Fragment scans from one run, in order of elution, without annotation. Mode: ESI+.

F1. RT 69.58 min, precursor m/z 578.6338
266.2837, 10.6
294.3151, 87.4
295.3193, 10.6
296.3306, 21.9
322.3473, 21.8
324.3625, 83.5
328.3572, 10.3
350.3775, 12.4
352.3930, 10.3
560.6129, 100.0
561.6164, 31.5

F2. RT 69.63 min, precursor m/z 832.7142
184.1020, 100.0
185.0725, 1.2
594.6929, 2.3
647.6339, 1.5
649.8956, 1.2
706.6399, 1.8
772.8961, 1.1
774.9419, 1.2
776.8429, 1.0
797.2186, 1.1
798.0312, 1.4
813.9023, 2.1
814.9744, 9.1
815.9308, 5.3

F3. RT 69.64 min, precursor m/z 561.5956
123.1092, 10.3
151.0370, 9.1
165.1724, 17.3
292.2985, 20.1
293.3411, 9.9
295.3495, 10.7
337.2717, 10.0
351.3945, 11.2
379.4665, 10.7
393.4532, 12.3
418.4075, 13.5
421.4944, 11.2
435.5298, 8.3
491.5465, 9.0
505.5826, 9.1
534.6904, 14.2
543.5858, 100.0
544.5508, 94.9

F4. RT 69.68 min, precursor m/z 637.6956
109.1008, 1.6
259.2053, 13.3
300.3260, 4.7
301.3284, 4.0
324.3619, 1.6
353.3989, 1.4
356.3891, 1.8
357.3890, 1.4
455.2026, 1.3
525.1760, 1.4
549.6115, 1.9
567.6240, 3.0
581.2401, 3.6
591.6255, 23.1
618.6865, 1.4
619.6476, 3.2
619.7163, 1.5
637.7017, 100.0

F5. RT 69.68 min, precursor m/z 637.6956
259.2074, 37.0
300.3026, 8.6
301.3412, 9.5
366.2959, 3.7
367.3326, 5.1
544.7537, 6.4
567.6956, 7.4
573.7556, 4.7
581.3729, 21.7
582.4542, 4.5
590.7624, 16.5
591.7252, 73.7
602.7131, 7.7
609.7731, 3.7
618.8729, 4.4
619.7557, 52.7
620.7063, 100.0
629.0742, 3.3

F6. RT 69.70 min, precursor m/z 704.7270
184.0528, 6.3
392.3935, 2.4
436.5140, 1.9
562.7615, 2.2
579.4547, 1.8
604.6770, 1.9
644.8036, 3.0
646.8932, 3.3
648.8184, 3.3
658.8299, 1.9
662.8364, 2.0
668.8307, 12.4
669.7420, 7.7
672.8234, 4.2
674.9626, 2.1
686.1627, 11.0
686.8335, 100.0
687.7690, 56.8

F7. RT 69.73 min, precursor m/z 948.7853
463.3907, 19.1
491.3829, 52.3
493.3818, 83.2
503.4104, 20.4
507.3956, 41.5
509.3801, 36.4
601.5480, 100.0
603.5499, 53.3
617.5050, 22.3
744.6510, 19.9
761.6682, 62.6
763.6793, 31.9
785.7487, 32.7
789.7458, 36.0
790.7462, 31.5
792.6862, 28.4
803.7630, 33.9
930.9473, 19.2

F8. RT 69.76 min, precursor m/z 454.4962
216.2317, 20.1
268.2991, 1.5
282.3149, 64.1
283.3226, 8.3
284.3306, 36.9
300.3253, 100.0
410.4712, 3.4
454.4973, 73.1

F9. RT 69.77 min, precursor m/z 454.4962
216.2485, 31.3
282.3468, 75.5
283.2991, 30.6
284.3103, 45.0
300.3117, 100.0
399.0448, 3.1
410.4957, 8.1
454.4937, 33.1

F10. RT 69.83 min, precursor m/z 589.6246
123.0950, 7.1
151.1445, 15.0
165.1947, 7.4
309.3068, 8.7
337.3984, 9.9
348.4203, 12.0
351.4054, 8.5
365.3905, 8.3
379.4375, 11.5
393.4648, 10.2
407.4811, 9.4
421.4605, 10.3
435.4847, 14.6
463.5598, 12.7
477.5737, 11.0
519.6315, 12.1
533.5521, 7.7
571.7068, 100.0

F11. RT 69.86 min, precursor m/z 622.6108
267.2765, 7.0
282.3430, 100.0
296.3568, 3.2
298.3434, 4.7
300.3065, 7.2
323.3671, 8.8
356.4028, 5.8
370.3343, 27.3
384.3685, 2.9
398.4001, 3.9
591.6666, 11.3
592.7454, 4.7
603.9045, 3.4
604.6932, 27.3
605.6495, 17.1

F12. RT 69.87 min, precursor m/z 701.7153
95.0851, 63.8
97.1007, 39.7
109.1009, 100.0
111.1165, 34.2
113.0594, 63.3
121.1008, 22.8
123.0801, 21.6
123.1166, 89.0
125.1321, 18.4
127.0750, 18.4
137.0959, 33.0
137.1323, 63.9
151.1114, 22.9
151.1478, 48.5
155.1064, 36.2
165.1636, 26.8
179.1792, 18.3
683.7069, 23.1

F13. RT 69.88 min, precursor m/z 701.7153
281.2797, 5.8
309.2850, 5.9
323.3401, 7.2
351.3397, 7.2
365.3701, 7.4
393.3551, 7.0
407.3853, 8.4
421.4024, 5.8
435.4089, 6.6
449.4053, 6.4
463.4807, 6.1
491.4744, 6.0
533.5267, 6.2
631.7678, 5.7
643.7590, 6.9
645.8495, 6.2
665.7634, 10.7
683.7578, 100.0

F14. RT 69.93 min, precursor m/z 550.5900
300.3663, 100.0
532.6633, 34.3
533.5933, 24.3

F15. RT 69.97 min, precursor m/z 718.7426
184.1082, 1.3
575.8144, 1.2
577.5322, 3.9
662.7293, 4.2
665.7836, 1.2
672.7599, 1.4
682.7398, 2.9
683.7499, 8.2
686.8181, 1.4
690.8132, 1.2
699.8974, 1.0
700.8336, 24.4
701.7734, 100.0
702.4905, 1.1

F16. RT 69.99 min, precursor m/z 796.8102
184.0141, 3.7
495.4405, 5.7
523.5098, 2.4
543.4944, 2.6
655.6370, 12.2
670.7803, 3.4
684.6423, 8.3
695.8452, 5.9
713.8596, 4.8
739.6948, 24.1
740.6725, 100.0
741.6002, 3.1
747.8589, 2.3
761.8318, 3.7
763.6452, 3.4
777.8344, 6.1
778.8304, 19.7
779.7930, 6.8

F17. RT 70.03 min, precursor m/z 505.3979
111.1210, 6.9
123.1396, 11.0
151.1310, 18.9
167.2010, 4.8
179.1806, 5.9
207.1881, 5.2
235.2300, 4.9
239.2619, 5.4
249.3049, 6.4
253.2859, 5.0
281.2097, 8.6
323.1402, 4.7
379.3484, 5.0
403.4733, 8.2
421.6573, 5.0
486.5483, 5.5
487.5816, 100.0
488.3904, 13.2

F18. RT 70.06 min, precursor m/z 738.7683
234.2058, 7.3
378.4149, 15.4
439.4498, 11.5
467.5292, 11.0
613.6720, 8.0
631.7681, 11.0
650.8323, 14.1
655.8753, 13.6
673.7899, 24.5
675.8430, 16.0
680.8335, 11.9
682.8076, 15.4
685.8770, 17.7
687.8219, 10.9
689.8834, 8.8
703.8152, 43.0
720.8118, 100.0
721.7579, 35.0

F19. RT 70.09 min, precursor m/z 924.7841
439.3751, 21.3
467.3855, 100.0
491.3914, 26.9
493.4288, 31.4
509.4089, 67.3
549.5391, 10.9
575.5583, 17.4
577.5770, 63.4
593.5859, 47.6
605.5414, 13.5
653.5385, 13.5
737.7209, 43.5
747.7102, 21.8
748.7166, 64.3
765.7392, 25.7
766.7291, 15.0
782.6454, 12.9
890.7045, 16.5

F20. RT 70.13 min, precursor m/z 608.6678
125.1009, 1.4
127.1217, 1.1
139.1530, 3.5
153.1055, 3.6
155.1894, 1.7
167.1970, 1.4
169.1492, 1.4
195.1234, 1.1
282.2955, 1.1
300.3661, 11.2
301.3495, 2.2
352.4361, 4.0
370.4315, 39.5
576.6539, 2.8
589.8320, 4.7
590.9695, 31.7
591.7200, 100.0

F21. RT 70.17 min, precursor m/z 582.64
268.9165, 2.8
296.7593, 3.8
297.7354, 7.2
324.7834, 5.1
325.9741, 12.0
352.8265, 2.5
353.9982, 7.5
563.6664, 22.5
564.3592, 100.0

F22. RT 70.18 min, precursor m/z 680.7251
158.0623, 6.9
173.0663, 18.6
201.1104, 68.0
243.1672, 4.8
323.3120, 16.9
324.3431, 25.2
325.3939, 6.6
352.3951, 5.7
356.3936, 44.8
605.7426, 5.0
624.7905, 25.9
627.6653, 4.7
644.6917, 4.7
645.8157, 14.6
661.9022, 15.0
662.7911, 53.2
663.7338, 100.0

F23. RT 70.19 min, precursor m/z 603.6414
165.1700, 13.4
351.4346, 13.6
365.4023, 11.4
379.4188, 13.7
393.4554, 16.2
407.4319, 11.8
421.4748, 16.9
435.5268, 14.6
449.5298, 16.3
463.5250, 15.0
477.5345, 17.2
491.6001, 10.8
505.5611, 14.3
519.6099, 16.0
533.6377, 12.5
547.6162, 17.4
585.7170, 100.0
586.6885, 13.0

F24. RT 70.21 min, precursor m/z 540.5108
539.9633, 18.0
540.6535, 100.0

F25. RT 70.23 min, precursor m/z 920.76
293.2361, 3.0
311.2703, 6.8
339.3120, 2.4
573.6100, 7.0
575.5546, 100.0
576.2714, 1.6
597.5596, 3.4
599.5696, 8.2
601.5729, 6.1
621.5265, 14.2
623.5359, 2.7
647.5690, 1.9
649.5803, 14.5
651.5975, 4.3
675.6071, 1.7
885.7932, 3.7
903.2328, 3.2
903.8439, 39.8

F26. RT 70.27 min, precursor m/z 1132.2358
268.2998, 1.6
296.3310, 11.5
297.3344, 3.9
300.3258, 1.2
324.3625, 3.0
325.3655, 1.2
352.3939, 1.5
534.5980, 2.5
535.6006, 2.0
552.6078, 100.0
553.6109, 72.6
554.6138, 12.1
562.6288, 2.5
563.6320, 1.9
580.6389, 97.9
581.6419, 77.8
582.6448, 14.4
583.6430, 1.1

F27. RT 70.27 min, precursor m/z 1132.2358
534.7717, 1.2
552.8021, 95.2
553.6066, 45.0
554.6779, 2.5
580.8073, 100.0
581.5663, 54.2
582.5792, 2.8

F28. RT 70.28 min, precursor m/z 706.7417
167.1011, 2.0
184.1711, 1.9
191.1799, 1.5
549.7512, 1.4
613.6965, 1.6
622.7999, 2.4
632.7654, 3.7
653.8676, 12.4
671.7268, 100.0
672.7645, 1.3
688.8573, 13.3
689.7859, 30.8

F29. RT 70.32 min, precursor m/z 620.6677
284.2945, 9.6
284.3302, 1.5
312.3256, 2.7
340.3573, 13.4
620.6694, 100.0

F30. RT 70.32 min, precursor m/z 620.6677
284.3571, 68.1
312.3796, 10.8
340.4224, 100.0
601.6959, 4.2
602.7064, 13.6
603.7359, 20.2

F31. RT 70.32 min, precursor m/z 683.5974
105.0000, 1.3
115.0209, 42.7
133.0314, 1.6
135.0802, 1.4
143.0159, 100.0
161.0263, 7.3
201.1271, 5.9
202.1304, 2.9
552.6069, 6.9

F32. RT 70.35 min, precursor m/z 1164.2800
580.8849, 16.6
581.8435, 64.9
582.7449, 100.0
583.6653, 67.7
584.7501, 16.2

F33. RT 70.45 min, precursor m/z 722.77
165.1829, 1.6
596.4684, 1.4
625.6941, 1.5
643.8035, 2.0
646.8318, 2.4
647.7182, 8.1
648.8213, 1.3
661.8699, 1.7
662.8989, 1.5
666.8268, 2.0
667.7191, 4.9
669.7459, 17.6
686.9193, 4.1
687.7991, 55.1
703.6112, 2.9
704.8300, 31.8
705.7975, 100.0
706.6245, 2.3

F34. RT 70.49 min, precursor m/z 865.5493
291.3188, 1.2
305.3465, 1.5
319.3556, 1.5
339.9942, 13.9
375.4280, 1.8
389.4240, 1.7
403.6743, 1.4
472.3701, 1.8
473.5443, 58.7
491.4998, 100.0
492.2923, 2.8
847.0258, 2.3
848.3748, 15.2

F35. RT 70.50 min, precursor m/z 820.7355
521.4814, 52.6
522.2178, 1.2
523.4919, 1.8
535.4725, 2.1
547.5696, 21.3
549.5026, 100.0
550.2034, 2.1
561.5378, 1.1
563.5374, 1.2
575.5361, 34.8
577.5281, 3.4
603.5849, 4.4
785.7350, 1.3
803.7667, 21.0

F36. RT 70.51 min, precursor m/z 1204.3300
281.0306, 52.1
340.9997, 32.5
355.0396, 69.2
356.0143, 32.6
357.0189, 22.6
429.0656, 100.0
430.1075, 48.8
431.1304, 50.2
503.1165, 54.7
504.1542, 20.2
505.1503, 31.5
580.6807, 33.1
581.7182, 40.4
582.6803, 18.3
622.7273, 46.4
623.7803, 89.9
624.7473, 86.3
1187.3422, 20.1

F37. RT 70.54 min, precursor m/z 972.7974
287.2129, 3.0
311.3134, 3.1
313.2827, 4.0
339.3117, 8.1
623.5103, 6.9
625.5814, 40.1
626.9587, 3.3
627.6071, 62.8
629.5994, 5.8
649.5928, 13.8
651.5672, 70.3
653.6258, 12.4
673.5917, 23.3
675.5830, 3.6
699.6331, 4.5
701.7042, 3.7
937.7834, 7.1
955.8544, 100.0

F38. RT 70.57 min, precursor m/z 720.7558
184.0803, 3.0
255.2786, 3.2
269.2371, 4.8
283.2661, 3.6
297.3163, 3.2
325.3810, 4.6
339.3644, 4.5
353.3950, 3.3
367.3818, 3.1
381.3975, 3.2
395.4263, 3.2
409.3680, 3.5
451.5478, 3.4
465.5704, 3.2
479.4614, 3.2
685.8405, 19.2
702.0771, 6.3
703.6094, 100.0

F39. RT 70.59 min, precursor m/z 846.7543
519.4761, 1.1
521.5770, 1.4
547.5549, 61.4
548.3245, 1.3
549.5270, 13.3
573.6802, 6.7
575.5628, 100.0
576.3035, 1.7
577.5403, 1.5
601.5981, 10.8
603.6042, 4.4
811.8507, 2.8
829.1783, 2.4
829.8475, 28.3

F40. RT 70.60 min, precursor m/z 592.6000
254.3019, 2.3
270.3261, 39.7
280.3445, 2.0
282.3420, 8.0
298.3337, 82.3
298.9653, 1.7
308.3519, 6.4
309.3504, 1.7
326.3684, 100.0
326.9853, 2.6
336.4012, 12.4
338.4052, 8.5
354.4063, 83.9
364.4123, 5.6
382.4167, 14.9
574.6482, 3.2

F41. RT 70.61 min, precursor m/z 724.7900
361.3335, 2.0
364.3055, 6.0
395.4535, 1.3
669.6727, 3.3
671.8884, 1.7
688.8061, 13.1
689.8408, 19.7
706.8348, 100.0
707.8250, 7.6

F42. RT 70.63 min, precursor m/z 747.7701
184.0419, 5.4
185.1268, 1.8
563.6059, 1.5
591.5637, 1.5
605.7139, 2.4
606.6263, 10.4
687.0225, 1.6
687.8842, 4.2
691.7665, 3.0
701.9718, 1.8
703.9989, 2.4
705.6624, 2.9
711.8016, 12.0
712.7957, 5.3
715.8472, 2.2
719.8557, 2.2
729.8149, 100.0
730.7637, 23.6

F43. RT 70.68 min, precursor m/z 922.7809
285.2449, 2.3
313.2842, 2.9
339.3233, 4.0
549.5598, 2.9
573.6778, 2.4
575.5489, 30.8
595.5070, 2.2
597.5505, 1.7
599.5667, 3.5
601.5779, 37.9
603.5688, 33.2
623.5393, 32.3
625.5270, 13.0
649.5635, 7.1
651.5706, 23.8
677.5928, 2.2
887.8326, 6.5
905.8246, 100.0

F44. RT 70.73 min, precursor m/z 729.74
393.4122, 6.6
407.4227, 6.5
435.4300, 6.9
463.4880, 8.4
477.4958, 8.8
491.5532, 6.9
505.6062, 8.5
519.5585, 7.6
533.6385, 7.8
547.6000, 7.8
561.6007, 10.2
575.6888, 7.3
589.6896, 8.0
603.7155, 8.2
631.7193, 6.8
645.8090, 8.8
693.8077, 10.8
711.8351, 100.0

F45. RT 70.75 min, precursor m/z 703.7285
184.0610, 8.3
191.1913, 1.8
391.3597, 1.6
447.4387, 1.3
493.3992, 1.5
605.6602, 1.4
619.7280, 2.5
629.7439, 2.1
643.8362, 5.0
644.8171, 1.5
645.7642, 12.3
647.6968, 3.4
653.9034, 3.6
661.7460, 7.9
667.7837, 16.6
671.7903, 4.3
685.7582, 100.0
686.8450, 8.7

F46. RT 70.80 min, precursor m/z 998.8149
293.1936, 2.5
295.3606, 1.9
311.2672, 3.6
313.2968, 2.9
339.3214, 8.0
371.3403, 1.7
625.6229, 3.2
647.6044, 2.1
649.6533, 20.6
651.6606, 62.8
653.6442, 100.0
655.6922, 7.5
675.6484, 3.5
677.6630, 7.1
679.6852, 2.2
699.6306, 25.0
963.9802, 5.6
981.8956, 77.5

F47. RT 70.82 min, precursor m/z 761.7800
184.0747, 45.1
185.1141, 8.3
477.5473, 3.8
685.9191, 3.3
687.8696, 3.8
701.8146, 5.5
703.8242, 4.0
705.7803, 8.4
707.8589, 4.8
715.8809, 3.7
725.8670, 23.5
726.8757, 19.2
727.9224, 5.2
729.9246, 4.1
734.0378, 3.9
743.0015, 9.0
743.9043, 100.0
744.9523, 57.0

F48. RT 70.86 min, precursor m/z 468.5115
114.1274, 1.2
254.2845, 1.3
268.2995, 1.3
282.3151, 7.7
300.3249, 1.0
324.3622, 1.8
338.3776, 72.0
339.3853, 2.8
340.3932, 33.7
356.3882, 100.0
394.4402, 1.4
412.4508, 12.0
424.4872, 3.8
468.5128, 41.1

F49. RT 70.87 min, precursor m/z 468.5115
212.2511, 2.8
240.2827, 2.2
254.3203, 8.3
341.3013, 3.1
357.1106, 19.0
380.4430, 2.1
395.4243, 1.2
412.4926, 100.0
413.1821, 2.3
436.5216, 3.6
450.4774, 2.8
451.4019, 2.6

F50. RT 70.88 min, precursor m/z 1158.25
534.8531, 1.2
552.6602, 68.9
553.7155, 2.0
578.6481, 100.0
579.3566, 5.1
580.6703, 100.0
581.7108, 1.6
588.6598, 1.0
605.8299, 2.4
606.7140, 91.7
607.5299, 1.5
1098.3442, 1.2
1112.1045, 1.0
1140.2231, 2.9

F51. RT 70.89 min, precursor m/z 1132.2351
268.2992, 5.1
282.3150, 1.2
296.3305, 32.0
297.3339, 4.4
300.3254, 3.9
324.3619, 9.2
325.3653, 1.4
352.3932, 4.7
534.5964, 6.6
535.5997, 2.1
552.6068, 97.1
553.6100, 27.0
562.6273, 8.1
563.6310, 2.1
580.6377, 100.0
581.6412, 29.3

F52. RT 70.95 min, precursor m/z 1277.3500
266.9612, 9.2
281.0344, 37.3
281.9635, 13.8
325.0776, 11.8
327.0215, 6.9
341.0957, 32.1
342.0551, 14.3
355.0714, 100.0
356.0697, 43.9
359.0831, 5.8
415.0648, 8.9
429.0884, 89.3
430.1158, 45.0
503.1191, 46.1
504.1566, 27.2
577.1344, 8.6
1244.2676, 6.2
1260.3793, 6.1

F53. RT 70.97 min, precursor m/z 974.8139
313.3230, 3.5
339.3382, 3.2
601.6359, 4.2
623.6138, 4.5
625.6359, 23.1
627.6702, 28.6
628.6678, 3.5
629.6548, 9.7
649.6135, 3.5
651.6582, 16.5
653.6751, 23.0
655.6542, 2.8
675.6535, 17.5
677.6715, 3.5
701.6738, 10.5
703.7092, 5.6
939.9274, 7.5
957.9386, 100.0

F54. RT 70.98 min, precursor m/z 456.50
209.9138, 1.3
215.1954, 1.5
278.8793, 1.5
300.3254, 25.0
301.3285, 100.0
302.3318, 87.5
311.3502, 4.2
312.3514, 2.6
340.3857, 4.4
368.4135, 2.3
406.3479, 1.7
456.4939, 6.1

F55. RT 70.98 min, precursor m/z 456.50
301.3609, 100.0
302.3177, 85.9
302.9714, 2.3

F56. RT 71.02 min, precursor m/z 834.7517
507.4413, 2.5
509.5648, 1.7
521.5063, 3.6
535.4900, 63.7
537.5268, 12.1
547.4899, 8.7
549.5218, 53.1
561.5303, 28.5
563.5206, 100.0
564.1844, 2.1
575.5370, 30.2
577.5671, 15.8
589.5386, 18.8
591.5633, 3.5
603.5731, 3.3
799.8233, 1.7
817.0950, 4.6
817.8464, 20.7

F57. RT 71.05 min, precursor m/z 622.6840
267.2292, 4.9
282.3511, 14.3
298.3364, 3.9
300.3601, 65.1
310.3528, 3.8
323.2836, 5.1
328.4069, 5.7
352.3992, 2.5
356.4258, 100.0
357.4100, 3.3
534.6556, 1.6
577.7382, 2.4
578.7066, 1.4
590.7834, 2.4
592.7601, 3.0
603.8804, 2.1
604.7589, 22.0
605.7246, 19.9

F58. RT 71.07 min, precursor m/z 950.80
312.3033, 4.4
580.7207, 18.0
581.7059, 7.2
601.6183, 6.6
602.6245, 11.6
603.6675, 48.2
604.6577, 100.0
605.6096, 66.2
626.6497, 8.9
627.5994, 10.0
628.6309, 11.6
629.6358, 8.0
649.6340, 6.0
650.6364, 23.3
651.6069, 19.6
915.8934, 4.0
932.9230, 23.9
933.8865, 70.9

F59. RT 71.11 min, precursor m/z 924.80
311.3008, 1.8
315.3396, 1.7
575.6186, 23.2
577.6447, 8.3
578.6287, 16.7
579.6193, 13.3
597.6080, 1.8
599.6348, 2.6
601.6304, 10.5
603.6304, 5.2
624.7839, 2.9
625.6400, 29.0
627.6591, 9.9
650.6566, 1.8
651.6736, 4.3
653.6427, 17.4
889.9251, 6.5
907.8723, 100.0

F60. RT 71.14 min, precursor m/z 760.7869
184.0582, 78.9
606.6870, 2.6
616.7611, 2.1
617.8613, 3.4
619.7603, 6.5
686.6644, 1.8
700.8472, 3.1
702.8802, 2.4
703.8408, 3.9
704.7949, 11.4
707.8607, 4.0
714.8734, 3.0
724.9423, 5.2
725.8651, 17.0
728.8782, 4.0
741.9627, 10.9
742.9509, 63.7
743.8508, 100.0

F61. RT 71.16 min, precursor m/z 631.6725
151.1127, 10.0
193.1802, 9.0
379.3628, 9.0
390.4257, 13.7
393.4345, 9.1
407.3952, 7.7
421.4326, 9.5
435.4496, 8.8
449.5271, 8.2
463.4615, 9.6
477.4953, 11.4
491.5323, 10.5
505.5147, 9.0
519.5573, 12.4
547.6149, 10.9
561.5812, 9.3
613.6547, 100.0
614.6000, 9.6

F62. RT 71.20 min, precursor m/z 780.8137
389.3232, 13.5
392.3589, 39.1
420.3807, 12.5
509.5103, 20.9
639.6837, 22.0
673.8478, 17.4
697.7748, 20.4
709.7676, 11.1
715.8390, 33.8
717.8796, 25.8
724.8600, 14.9
727.7704, 33.7
731.8598, 11.4
745.7584, 68.1
746.7813, 11.0
761.8940, 19.8
762.8470, 100.0
763.8002, 53.6

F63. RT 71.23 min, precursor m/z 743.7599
281.2589, 7.0
295.2388, 6.5
309.3687, 6.6
323.2929, 6.4
351.2988, 6.7
365.3367, 7.6
379.3800, 6.4
393.3755, 7.9
407.3618, 7.9
435.4091, 7.6
449.4109, 6.6
463.4728, 6.4
491.4941, 6.6
659.7062, 6.3
685.7993, 6.5
687.7877, 6.8
707.8541, 9.4
725.7714, 100.0

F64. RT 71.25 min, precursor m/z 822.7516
495.4964, 10.4
521.5428, 2.8
523.5256, 81.5
524.3030, 1.5
535.5249, 2.7
537.5449, 4.1
549.5479, 100.0
550.3140, 1.7
551.5206, 35.2
563.5443, 6.6
565.5687, 1.3
577.5693, 86.7
805.7496, 14.6

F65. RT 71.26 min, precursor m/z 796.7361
495.5038, 10.3
509.5074, 2.2
523.5364, 100.0
524.3496, 1.7
537.5453, 11.8
551.5438, 57.4
579.5718, 4.9
655.6216, 1.1

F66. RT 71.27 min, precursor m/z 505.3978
123.1289, 19.3
141.1771, 4.5
151.1857, 12.7
179.1724, 8.8
193.1992, 14.7
235.2373, 7.9
281.1627, 16.9
323.3841, 11.2
337.3552, 13.1
352.2457, 4.1
365.4049, 12.5
407.5003, 10.4
421.5102, 23.7
435.5320, 13.4
449.0700, 5.0
469.7615, 4.8
487.5478, 100.0
488.4721, 10.7

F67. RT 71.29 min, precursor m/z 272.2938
58.0229, 2.0
117.0903, 1.2
123.0189, 1.6
131.0859, 3.2
133.0724, 4.0
144.9296, 3.0
201.2149, 1.9
207.9056, 1.4
229.0579, 1.2
230.1399, 1.6
231.0407, 5.1
254.3018, 100.0
256.2315, 1.8

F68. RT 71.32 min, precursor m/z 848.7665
521.4830, 9.6
547.5305, 1.2
549.4927, 100.0
550.1953, 2.1
551.4841, 2.5
563.5141, 1.0
575.5613, 34.5
576.5734, 1.2
577.5283, 56.2
603.5365, 31.0
831.1039, 1.7
831.7795, 19.2

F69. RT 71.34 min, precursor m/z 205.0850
121.1011, 83.1
145.8609, 65.2
149.0589, 100.0
149.1322, 89.2
152.1410, 58.3
161.0453, 61.3
205.0874, 78.6

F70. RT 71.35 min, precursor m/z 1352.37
281.0577, 27.3
325.0227, 17.8
327.0079, 12.1
341.0093, 37.3
342.0662, 13.1
343.0930, 9.8
355.0668, 100.0
356.0792, 36.9
357.1527, 29.8
359.0679, 6.3
415.1174, 10.8
429.0957, 96.1
430.0756, 50.3
431.0645, 34.1
503.1342, 31.6
504.1532, 22.0
505.1657, 16.9
1334.5499, 6.2

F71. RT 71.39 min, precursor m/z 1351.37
281.0038, 27.8
282.0660, 12.4
324.9697, 21.0
325.9326, 11.4
327.0564, 6.8
340.9484, 34.2
342.0389, 12.9
355.0187, 83.6
355.9979, 36.3
370.2204, 4.8
415.1047, 6.8
429.0476, 100.0
430.0628, 38.7
503.0851, 35.0
504.0722, 25.4
577.2089, 7.0
1095.3589, 6.2
1333.3878, 9.0

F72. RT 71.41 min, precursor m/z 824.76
495.4548, 13.3
496.4833, 9.8
497.4832, 7.1
522.4952, 6.4
523.5258, 23.2
524.5502, 60.3
525.5206, 53.2
549.5909, 22.0
550.5609, 73.2
551.5316, 100.0
552.5708, 48.7
553.5483, 50.9
565.5971, 4.7
577.5912, 11.8
578.6202, 48.7
579.5671, 78.8
806.8646, 12.0
807.8098, 22.6

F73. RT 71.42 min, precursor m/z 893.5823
339.9974, 8.6
361.3658, 2.0
457.3569, 3.2
500.9698, 4.8
501.5931, 63.3
513.4242, 2.0
519.5235, 100.0
520.2416, 2.5
539.3839, 3.3
580.7527, 4.3
819.8306, 3.5
836.8913, 2.5
837.8358, 3.2
858.9612, 2.2
865.7484, 2.1
874.9543, 9.3
875.9364, 31.3
876.7330, 8.5

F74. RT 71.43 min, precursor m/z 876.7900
547.4722, 2.8
548.5645, 4.9
549.5717, 5.3
551.5624, 2.6
575.6636, 25.4
576.6561, 82.8
577.5744, 100.0
578.5338, 39.6
579.5443, 39.9
601.6387, 11.7
602.6529, 45.4
603.6159, 67.7
604.6078, 32.0
605.5622, 43.2
631.6389, 2.1
841.8079, 11.0
859.1600, 7.6
859.8824, 79.1

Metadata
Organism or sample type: Homo sapiens
Mass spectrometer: LTQ Orbitrap Velos
Preparation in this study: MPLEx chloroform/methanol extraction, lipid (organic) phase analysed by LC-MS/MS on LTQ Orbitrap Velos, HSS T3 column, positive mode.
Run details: material: primary human microvascular endothelial cells; method: lipidomics, positive mode, HSS T3 column, LTQ Orbitrap Velos; time: 24 h; extract: MPLEx chloroform phase (lipids); treatment: mock infection
Data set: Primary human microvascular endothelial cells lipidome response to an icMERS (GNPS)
